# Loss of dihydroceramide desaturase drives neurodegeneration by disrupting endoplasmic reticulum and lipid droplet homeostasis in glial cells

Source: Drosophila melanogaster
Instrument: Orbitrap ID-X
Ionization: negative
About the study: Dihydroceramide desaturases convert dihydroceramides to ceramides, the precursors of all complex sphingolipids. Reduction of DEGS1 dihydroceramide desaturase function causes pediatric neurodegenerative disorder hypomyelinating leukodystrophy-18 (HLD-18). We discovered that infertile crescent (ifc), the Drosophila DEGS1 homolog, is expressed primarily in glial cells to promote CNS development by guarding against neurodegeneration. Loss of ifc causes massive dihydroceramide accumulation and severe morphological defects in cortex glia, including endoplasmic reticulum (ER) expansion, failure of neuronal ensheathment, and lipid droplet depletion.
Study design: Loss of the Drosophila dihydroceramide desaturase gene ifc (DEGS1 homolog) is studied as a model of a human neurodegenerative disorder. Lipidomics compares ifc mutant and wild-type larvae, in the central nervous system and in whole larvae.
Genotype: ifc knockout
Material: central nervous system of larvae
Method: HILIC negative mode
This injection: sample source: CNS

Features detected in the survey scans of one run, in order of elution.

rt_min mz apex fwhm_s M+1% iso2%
0.21 156.944 7.0e3 7 - -
0.21 141.030 4.7e3 9 - -
0.21 234.924 4.6e3 13 - -
0.21 214.937 4.0e3 13 - -
0.21 102.020 3.7e3 13 - -
0.21 148.040 3.0e3 6 - -
0.21 147.030 2.7e3 9 - -
0.21 146.036 2.2e3 6 - -
0.21 107.050 2.1e3 9 - -
0.21 151.051 2.0e3 11 - -
0.21 86.025 1.9e3 13 - -
0.21 113.061 1.9e3 11 - -
0.21 306.887 1.8e3 9 - -
0.25 93.000 5.3e3 34 - -
0.25 154.947 5.3e3 8 - -
0.25 137.035 4.9e3 13 - -
0.25 185.082 2.3e3 9 - -
0.25 146.046 2.0e3 9 - -
0.25 129.092 1.9e3 7 - -
0.28 124.040 2.5e3 9 - -
0.31 126.903 9.1e3 8 - -
0.31 88.040 8.0e3 15 - -
0.31 128.034 5.9e3 9 - -
0.31 132.056 2.8e3 19 - -
0.31 146.966 2.2e3 9 - -
0.31 200.953 1.9e3 13 - -
0.34 117.929 1.1e4 35 - -
0.34 136.943 6.2e3 15 - -
0.34 96.009 5.2e3 15 - -
0.34 195.906 4.5e3 28 - -
0.34 108.020 4.2e3 9 - -
0.34 155.046 3.9e3 9 - -
0.34 139.051 3.8e3 13 - -
0.34 130.086 3.1e3 34 - -
0.34 185.154 2.2e3 13 - -
0.34 134.036 2.2e3 13 - -
0.37 95.980 1.7e4 17 - -
0.37 141.021 1.1e4 35 - -
0.37 97.040 6.4e3 15 - -
0.37 114.056 5.9e3 21 - -
0.37 167.058 5.6e3 19 - -
0.37 170.997 5.6e3 19 - -
0.37 143.108 5.3e3 15 - -
0.37 144.056 4.3e3 26 - -
0.37 129.055 3.8e3 11 - -
0.37 110.940 3.3e3 17 - -
0.37 110.036 2.7e3 17 - -
0.37 74.991 2.4e3 26 - -
0.37 119.035 2.2e3 15 - -
0.37 115.051 2.1e3 9 - -
0.37 88.988 2.1e3 22 - -
0.40 68.014 2.2e4 17 - -
0.40 76.970 1.8e4 17 - -
0.40 172.958 6.5e3 13 - -
0.40 272.884 6.1e3 32 - -
0.40 68.013 6.0e3 17 - -
0.40 168.050 4.4e3 15 - -
0.40 159.066 3.7e3 13 - -
0.40 147.030 2.7e3 8 - -
0.40 146.046 2.7e3 13 - -
0.40 127.015 2.4e3 17 - -
0.40 139.938 2.3e3 17 - -
0.40 117.056 2.2e3 22 - -
0.43 125.035 5.9e3 26 - -
0.43 136.051 4.9e3 17 - -
0.43 139.051 4.0e3 21 - -
0.43 154.026 3.7e3 15 - -
0.43 115.040 3.5e3 15 - -
0.43 118.927 2.7e3 19 - -
0.43 143.071 2.4e3 11 - -
0.43 94.005 2.2e3 26 - -
0.43 111.937 2.2e3 34 - -
0.43 192.911 1.8e3 32 - -
0.46 169.098 9.0e3 21 11 -
0.46 118.041 4.2e3 26 - -
0.46 85.004 3.5e3 17 - -
0.46 115.076 3.4e3 21 - -
0.46 136.040 2.8e3 26 - -
0.46 99.045 2.7e3 21 - -
0.46 100.040 2.7e3 28 - -
0.46 242.176 2.4e3 34 - -
0.46 153.030 2.3e3 21 - -
0.46 115.051 2.2e3 9 - -
0.46 157.087 1.9e3 21 - -
0.46 120.020 1.8e3 19 - -
0.50 91.029 9.5e3 22 - -
0.50 198.954 7.1e3 34 - -
0.50 159.031 5.3e3 22 - -
0.50 129.056 4.8e3 11 - -
0.50 142.051 4.5e3 21 - -
0.50 132.020 4.2e3 28 - -
0.50 105.046 3.6e3 21 - -
0.50 130.051 3.6e3 11 - -
0.50 132.057 3.5e3 19 - -
0.50 124.040 3.3e3 13 - -
0.50 123.056 3.1e3 22 - -
0.50 162.031 3.0e3 15 - -
0.50 146.966 2.7e3 17 - -
0.50 185.082 2.7e3 21 - -
0.50 173.045 2.3e3 34 - -
0.50 127.040 2.3e3 32 - -
0.50 94.030 2.3e3 21 - -
0.50 275.935 2.3e3 28 - -
0.50 298.914 2.2e3 30 - -
0.50 164.046 2.0e3 24 - -
0.50 103.015 2.0e3 28 - -
0.50 86.025 1.9e3 19 - -
0.50 104.035 1.8e3 28 - -
0.50 146.036 1.8e3 26 - -
0.50 82.029 1.8e3 32 - -
0.53 76.970 1.8e4 7 - -
0.53 116.934 1.4e4 30 - -
0.53 99.019 8.1e3 34 - -
0.53 97.040 7.1e3 15 - -
0.53 258.921 6.8e3 24 - -
0.53 235.954 6.4e3 32 - -
0.53 171.139 4.4e3 26 - -
0.53 162.982 4.2e3 30 - -
0.53 127.051 3.5e3 22 - -
0.53 122.036 3.4e3 26 - -
0.53 135.056 2.4e3 15 - -
0.53 116.933 2.3e3 30 - -
0.53 339.927 2.1e3 28 - -
0.53 380.906 1.8e3 26 - -
0.56 88.039 7.9e3 9 13 -
0.56 134.036 2.0e3 13 - -
0.56 97.066 1.8e3 30 - -
0.59 102.056 5.6e3 35 - -
0.59 141.030 5.5e3 19 - -
0.59 119.024 2.9e3 34 - -
0.59 116.926 2.7e3 32 - -
0.59 144.020 2.5e3 13 - -
0.59 108.045 2.2e3 32 - -
0.59 80.964 2.1e3 32 - -
0.59 156.066 1.8e3 9 - -
0.59 168.020 1.8e3 32 - -
0.62 154.947 7.9e3 17 - -
0.62 276.932 7.7e3 34 - -
0.62 109.041 5.4e3 30 - -
0.62 336.899 5.2e3 28 - -
0.62 148.040 5.1e3 24 - -
0.62 103.004 2.5e3 17 - -
0.62 277.931 2.0e3 21 - -
0.62 273.076 2.0e3 28 - -
0.62 149.035 1.8e3 28 - -
0.62 155.002 1.8e3 17 - -
0.65 166.052 1.9e4 33 - -
0.65 95.980 1.9e4 27 - -
0.65 172.958 8.0e3 17 - -
0.65 81.046 3.7e3 24 - -
0.65 130.929 3.1e3 32 - -
0.65 123.056 2.9e3 11 - -
0.65 110.036 2.8e3 7 - -
0.65 257.925 2.3e3 15 - -
0.65 113.061 2.2e3 21 - -
0.65 440.873 2.1e3 17 - -
0.65 87.008 2.0e3 32 - -
0.68 114.056 5.9e3 15 - -
0.68 171.102 4.0e3 30 - -
0.68 122.036 2.9e3 7 - -
0.68 115.051 2.3e3 7 - -
0.71 83.024 1.4e4 22 - -
0.71 130.051 3.9e3 11 - -
0.71 112.040 3.0e3 28 - -
0.71 96.985 2.8e3 9 - -
0.71 215.093 2.8e3 34 - -
0.71 137.939 2.6e3 34 - -
0.71 107.024 2.1e3 34 - -
0.74 96.009 6.8e3 17 - -
0.74 148.051 4.7e3 20 - -
0.77 696.454 2.4e4 9 - -
0.77 119.025 2.1e4 44 - -
0.80 87.009 1.6e4 42 - -
0.80 255.124 1.6e4 14 - -
0.80 169.098 1.4e4 34 - -
0.80 87.045 1.3e4 49 - -
0.80 143.071 1.0e4 15 - -
0.83 132.929 2.2e4 10 - -
0.83 135.943 2.1e4 17 - -
0.83 182.009 2.0e4 8 - -
0.83 143.035 1.8e4 12 - -
0.83 136.943 1.7e4 14 - -
0.83 87.504 1.7e4 8 - -
0.83 107.025 1.7e4 49 - -
0.83 85.029 1.5e4 42 - -
0.83 111.020 1.5e4 25 - -
0.83 123.902 1.3e4 15 - -
0.83 202.079 2.5e3 7 - -
0.86 297.280 2.3e4 7 - -
0.86 92.025 2.1e4 38 - -
0.86 116.035 2.0e4 41 - -
0.86 96.970 1.8e4 12 - -
0.86 155.071 1.8e4 25 - -
0.86 74.991 1.6e4 10 - -
0.86 120.057 1.5e4 12 - -
0.86 82.030 1.4e4 47 - -
0.86 114.935 1.4e4 36 - -
0.86 144.056 1.4e4 12 - -
0.86 229.181 1.3e4 10 - -
0.86 148.040 1.3e4 17 - -
0.86 75.009 1.2e4 13 - -
0.86 129.055 1.1e4 19 - -
0.86 118.030 1.1e4 13 - -
0.88 113.035 2.4e4 45 - -
0.88 301.217 2.3e4 5 - -
0.88 199.061 2.0e4 7 - -
0.88 172.063 1.3e4 17 - -
0.88 116.072 1.3e4 49 - -
0.88 96.977 1.3e4 47 - -
0.88 112.051 1.3e4 49 - -
0.88 88.004 1.2e4 45 - -
0.88 138.031 1.1e4 45 - -
0.88 89.024 9.5e3 12 - -
0.91 215.092 1.7e4 17 - -
0.91 95.025 1.3e4 43 - -
0.91 213.113 1.2e4 15 - -
0.91 130.041 1.1e4 39 - -
0.91 215.165 1.0e4 10 - -
0.97 183.103 2.1e4 7 - -
0.97 95.980 2.0e4 13 - -
1.00 169.087 2.3e4 12 - -
1.00 74.991 1.3e4 13 - -
1.00 239.140 1.2e4 12 - -
1.00 114.056 1.2e4 13 - -
1.08 145.050 2.3e4 10 - -
1.08 149.008 2.2e4 10 - -
1.08 159.066 2.0e4 18 - -
1.08 211.134 1.9e4 12 - -
1.08 161.082 1.6e4 20 - -
1.08 203.092 1.5e4 17 - -
1.08 69.009 1.2e4 12 - -
1.08 73.029 1.2e4 15 - -
1.08 153.092 1.0e4 17 - -
1.08 118.051 9.3e3 18 - -
1.08 130.051 9.2e3 17 - -
1.08 147.030 8.4e3 12 - -
1.11 119.025 2.4e4 15 - -
1.11 163.113 1.9e4 5 - -
1.11 149.097 1.8e4 7 - -
1.11 154.087 1.5e4 12 - -
1.11 131.034 1.5e4 13 - -
1.11 109.040 8.1e3 18 - -
1.13 142.051 1.6e4 5 - -
1.13 203.060 1.5e4 7 - -
1.13 92.025 1.4e4 5 - -
1.13 92.021 1.2e4 7 - -
1.13 88.004 1.1e4 8 - -
1.13 132.929 8.8e3 8 - -
1.16 480.310 2.1e4 5 - -
1.16 116.025 1.8e4 20 - -
1.16 133.992 1.7e4 7 - -
1.16 68.013 1.6e4 36 - -
1.16 137.940 1.2e4 7 - -
1.16 141.021 1.2e4 7 - -
1.16 129.019 1.1e4 18 - -
1.16 138.031 1.1e4 10 - -
1.16 151.040 1.0e4 7 - -
1.16 135.045 9.9e3 8 - -
1.16 172.063 7.9e3 10 - -
1.16 118.041 5.6e3 7 - -
1.19 159.082 2.2e4 7 - -
1.19 161.064 1.2e4 5 - -
1.19 80.965 1.2e4 30 - -
1.19 82.030 1.1e4 9 - -
1.19 691.568 7.1e3 7 - -
1.19 114.056 6.8e3 7 - -
1.19 101.024 5.7e3 9 - -
1.19 81.046 4.7e3 10 - -
1.19 156.066 4.0e3 9 - -
1.19 68.996 3.9e3 7 - -
1.19 99.926 3.4e3 7 - -
1.19 135.056 3.3e3 9 - -
1.19 134.061 2.7e3 9 - -
1.19 150.056 2.6e3 9 - -
1.22 177.049 2.3e4 5 - -
1.22 73.029 2.1e4 9 - -
1.22 150.989 1.7e4 7 - -
1.22 115.040 1.6e4 23 - -
1.22 122.025 1.6e4 7 - -
1.22 100.040 1.3e4 7 - -
1.22 129.038 1.2e4 9 - -
1.22 130.051 1.1e4 5 - -
1.22 137.035 9.5e3 9 - -
1.22 133.050 9.0e3 9 - -
1.22 189.077 8.6e3 10 - -
1.22 117.019 8.5e3 9 - -
1.22 215.092 8.1e3 5 - -
1.22 201.077 8.1e3 10 - -
1.22 71.014 8.0e3 9 - -
1.22 119.035 7.3e3 9 - -
1.22 92.022 7.2e3 9 - -
1.22 144.045 7.1e3 5 - -
1.22 173.045 6.5e3 10 - -
1.22 339.199 5.9e3 7 - -
1.22 146.046 5.9e3 9 - -
1.22 231.087 5.8e3 9 - -
1.22 165.030 4.3e3 7 - -
1.22 72.993 3.1e3 9 - -
1.25 215.056 1.5e4 9 - -
1.25 141.030 1.4e4 7 - -
1.25 163.032 1.2e4 23 - -
1.25 205.072 1.2e4 12 - -
1.25 156.041 1.1e4 11 - -
1.25 229.072 1.1e4 10 - -
1.25 249.098 8.9e3 7 - -
1.25 161.045 8.9e3 12 - -
1.25 237.091 7.4e3 10 - -
1.25 154.025 7.3e3 5 - -
1.25 168.050 6.1e3 9 - -
1.25 100.985 5.9e3 9 - -
1.25 184.061 5.9e3 9 - -
1.25 140.071 4.0e3 5 - -
1.25 253.087 3.6e3 29 - -
1.25 84.020 2.6e3 7 - -
1.25 179.035 2.4e3 9 - -
1.27 147.030 1.9e4 11 - -
1.27 154.947 1.0e4 9 - -
1.27 172.957 7.7e3 9 - -
1.27 170.997 6.9e3 14 - -
1.31 115.002 9.6e3 11 16 -
1.31 165.030 4.2e3 7 - -
1.31 110.976 3.5e3 14 - -
1.31 127.051 3.1e3 31 - -
1.31 129.038 2.5e3 13 - -
1.31 208.935 2.3e3 11 - -
1.31 217.021 2.1e3 11 - -
1.31 96.985 2.0e3 15 - -
1.31 129.030 2.0e3 16 - -
1.34 109.040 2.2e4 7 - -
1.34 194.906 2.1e4 15 - -
1.34 114.056 6.0e3 24 - -
1.34 118.041 4.2e3 9 - -
1.34 149.001 2.7e3 11 - -
1.34 164.036 2.3e3 7 - -
1.37 235.954 6.1e3 13 - -
1.37 118.051 6.1e3 20 - -
1.37 86.025 2.6e3 16 - -
1.37 144.975 2.3e3 11 - -
1.37 173.957 2.0e3 9 - -
1.40 131.061 1.8e4 16 9 -
1.40 100.986 5.8e3 13 - -
1.40 111.020 4.6e3 13 - -
1.40 336.899 3.7e3 16 - -
1.40 195.906 3.5e3 13 - -
1.40 272.883 3.1e3 13 - -
1.40 162.982 2.6e3 11 - -
1.40 146.025 2.5e3 15 - -
1.40 215.047 1.8e3 20 - -
1.43 76.011 7.2e3 15 - -
1.43 108.995 5.7e3 16 - -
1.43 181.014 5.6e3 11 - -
1.43 171.103 4.0e3 16 - -
1.46 255.229 1.9e4 11 - -
1.46 130.931 1.4e4 15 - -
1.46 105.046 4.9e3 15 - -
1.46 101.024 4.4e3 13 - -
1.46 108.020 3.3e3 13 - -
1.46 115.076 3.2e3 20 - -
1.46 94.013 2.8e3 9 - -
1.46 112.040 2.8e3 15 - -
1.46 125.035 2.6e3 7 - -
1.49 104.024 8.3e3 11 - -
1.49 109.039 6.2e3 11 - -
1.49 130.051 3.3e3 11 - -
1.49 91.040 3.0e3 9 - -
1.49 81.046 2.7e3 15 - -
1.49 117.046 2.5e3 7 - -
1.49 123.056 2.4e3 18 - -
1.52 101.061 4.3e3 11 - -
1.52 142.041 4.2e3 9 - -
1.52 77.014 4.0e3 20 - -
1.52 157.052 3.9e3 15 - -
1.52 136.040 3.3e3 11 - -
1.52 115.040 3.1e3 11 - -
1.52 87.045 3.0e3 16 - -
1.52 162.030 2.7e3 18 - -
1.52 159.085 2.2e3 9 - -
1.52 185.154 1.8e3 11 - -
1.55 143.035 2.2e4 27 6 -
1.55 95.025 1.6e4 20 - -
1.55 198.954 1.2e4 7 - -
1.55 117.928 8.5e3 14 - -
1.55 173.495 8.4e3 11 - -
1.55 148.040 8.1e3 14 - -
1.55 132.020 6.6e3 9 - -
1.55 118.041 6.0e3 20 - -
1.55 123.902 6.0e3 25 - -
1.55 181.052 5.1e3 11 - -
1.55 135.045 4.1e3 11 - -
1.55 144.975 3.8e3 5 - -
1.55 138.031 3.8e3 9 - -
1.55 159.066 3.7e3 11 - -
1.55 144.020 3.6e3 18 - -
1.55 125.035 2.8e3 9 - -
1.55 94.030 2.8e3 11 - -
1.55 197.958 2.6e3 20 - -
1.55 138.987 2.4e3 34 - -
1.55 194.046 2.4e3 11 - -
1.55 108.045 2.4e3 25 - -
1.55 112.040 2.3e3 7 - -
